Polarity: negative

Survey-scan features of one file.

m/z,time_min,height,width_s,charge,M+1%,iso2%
485.267,17.63,5.0e1,23,-,-,-
656.864,17.69,4.7e1,6,-,-,-
588.880,17.69,4.6e1,6,-,-,-
316.937,17.70,9.8e1,9,-,-,-
160.903,17.70,8.4e1,10,-,-,-
384.927,17.70,6.5e1,6,-,-,-
112.980,17.72,2.2e2,77,-,-,-
248.949,17.72,1.2e2,7,-,-,-
158.904,17.72,8.3e1,9,-,-,-
452.904,17.72,6.3e1,7,-,-,-
384.920,17.72,6.1e1,7,-,-,-
925.194,17.74,4.4e1,9,-,-,-
536.863,17.74,3.9e1,6,-,-,-
805.596,17.77,1.1e2,34,1,66,-
338.848,17.82,1.0e2,4,-,-,-
122.964,17.86,9.5e1,10,-,-,-
102.944,17.92,9.1e1,12,-,-,-
714.525,17.92,7.0e1,7,-,-,-
307.845,17.92,6.1e1,10,-,-,-
527.684,17.92,4.5e1,9,-,-,-
486.657,17.94,4.5e1,10,-,-,-
218.822,17.94,4.3e1,16,-,-,-
352.839,17.96,5.6e1,8,-,-,-
784.419,17.96,5.2e1,7,-,-,-
216.820,17.96,4.7e1,9,-,-,-
674.518,17.97,5.5e1,10,-,-,-
401.702,17.97,3.9e1,10,-,-,-
187.882,17.97,3.8e1,22,-,-,-
406.703,17.99,6.6e1,10,-,-,-
403.691,17.99,4.9e1,8,-,-,-
144.891,17.99,4.3e1,30,-,-,-
148.894,17.99,4.2e1,12,-,-,-
214.819,17.99,4.2e1,15,-,-,-
507.595,17.99,3.9e1,6,-,-,-
215.815,17.99,3.9e1,12,-,-,-
305.773,18.01,1.5e2,37,-,-,-
303.774,18.01,1.1e2,18,-,-,-
447.670,18.01,8.6e1,7,-,-,-
300.775,18.01,7.9e1,19,-,-,-
299.776,18.01,7.7e1,16,-,-,-
146.892,18.01,6.4e1,22,-,-,-
598.554,18.01,5.9e1,16,-,-,-
673.540,18.01,5.7e1,6,-,-,-
599.547,18.01,5.5e1,7,-,-,-
568.615,18.01,5.3e1,7,-,-,-
437.656,18.01,5.2e1,13,-,-,-
566.603,18.01,4.9e1,12,-,-,-
435.655,18.01,4.6e1,9,-,-,-
782.426,18.01,4.4e1,12,-,-,-
143.893,18.01,4.0e1,27,-,-,-
585.553,18.01,3.9e1,8,-,-,-
429.644,18.01,3.8e1,11,-,-,-
164.887,18.03,1.6e2,45,-,-,-
361.705,18.03,9.8e1,21,-,-,-
449.665,18.03,9.5e1,19,-,-,-
301.773,18.03,8.5e1,14,-,-,-
190.880,18.03,6.4e1,10,-,-,-
564.606,18.03,6.1e1,7,-,-,-
454.660,18.03,5.9e1,11,-,-,-
405.700,18.03,5.5e1,7,-,-,-
402.701,18.03,5.5e1,12,-,-,-
513.589,18.03,5.3e1,12,-,-,-
442.668,18.03,5.1e1,17,-,-,-
511.592,18.03,5.1e1,9,-,-,-
480.661,18.03,5.1e1,8,-,-,-
588.556,18.03,4.8e1,14,-,-,-
188.880,18.03,4.7e1,18,-,-,-
747.458,18.03,4.7e1,8,-,-,-
501.610,18.03,3.9e1,7,-,-,-
215.819,18.03,3.8e1,24,-,-,-
304.774,18.04,1.8e2,33,-,-,-
302.774,18.04,1.7e2,29,-,-,-
307.774,18.04,1.4e2,21,-,-,-
450.667,18.04,1.1e2,7,-,-,-
310.773,18.04,1.0e2,21,-,-,-
448.660,18.04,9.9e1,11,-,-,-
519.589,18.04,9.2e1,14,-,-,-
521.597,18.04,8.9e1,11,-,-,-
360.703,18.04,8.6e1,8,-,-,-
363.708,18.04,8.3e1,15,-,-,-
596.545,18.04,7.6e1,13,-,-,-
359.705,18.04,7.4e1,24,-,-,-
590.549,18.04,7.4e1,12,-,-,-
357.701,18.04,7.2e1,17,-,-,-
597.553,18.04,6.9e1,10,-,-,-
515.594,18.04,6.1e1,12,-,-,-
406.696,18.04,5.7e1,12,-,-,-
549.581,18.04,5.5e1,9,-,-,-
550.580,18.04,4.8e1,16,-,-,-
505.595,18.04,4.6e1,18,-,-,-
482.651,18.04,4.5e1,7,-,-,-
356.704,18.04,4.3e1,11,-,-,-
434.650,18.04,4.3e1,9,-,-,-
308.773,18.06,1.6e2,28,-,-,-
453.671,18.06,8.5e1,8,-,-,-
592.549,18.06,7.8e1,11,-,-,-
358.706,18.06,7.6e1,27,-,-,-
595.549,18.06,7.4e1,6,-,-,-
445.668,18.06,7.1e1,18,-,-,-
518.595,18.06,6.3e1,14,-,-,-
